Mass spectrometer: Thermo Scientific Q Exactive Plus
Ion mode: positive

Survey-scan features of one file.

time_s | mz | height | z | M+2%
807 | 642.441 | 4.7e5 | 1 | -
807 | 836.592 | 4.4e5 | - | -
807 | 480.308 | 9.7e5 | 1 | -
807 | 470.350 | 9.3e5 | 2 | -
807 | 378.570 | 8.9e5 | - | -
807 | 473.362 | 7.5e5 | - | -
808 | 450.204 | 2.2e6 | - | -
808 | 235.169 | 2.2e6 | - | -
808 | 433.177 | 1.6e6 | - | -
808 | 792.566 | 1.4e6 | 1 | -
808 | 405.300 | 9.9e5 | - | -
808 | 271.226 | 9.6e5 | - | -
808 | 204.138 | 8.4e5 | - | -
808 | 452.200 | 6.2e5 | - | -
808 | 396.787 | 4.5e5 | 2 | -
809 | 748.540 | 3.4e6 | 1 | -
809 | 322.258 | 2.9e6 | - | -
809 | 428.373 | 2.6e6 | 1 | -
809 | 249.185 | 2.2e6 | - | -
809 | 327.214 | 1.7e6 | - | -
809 | 110.522 | 1.6e6 | - | -
809 | 277.216 | 6.6e5 | - | -
809 | 305.232 | 6.3e5 | - | -
809 | 448.337 | 5.5e5 | 2 | -
809 | 543.377 | 4.8e5 | 2 | -
810 | 295.227 | 1.9e6 | 1 | -
810 | 438.297 | 1.8e6 | 1 | -
810 | 317.208 | 6.6e5 | - | -
810 | 349.258 | 5.9e5 | - | -
810 | 522.354 | 3.3e6 | 1 | 6
810 | 454.337 | 3.0e6 | 1 | -
810 | 498.363 | 2.0e6 | 1 | -
810 | 371.240 | 1.5e6 | - | -
810 | 542.389 | 1.4e6 | - | -
810 | 540.534 | 1.1e6 | - | -
810 | 415.266 | 9.3e5 | - | -
810 | 521.365 | 7.6e5 | 2 | -
810 | 586.415 | 7.5e5 | - | -
810 | 401.341 | 4.4e5 | - | -
811 | 308.279 | 3.3e6 | 1 | -
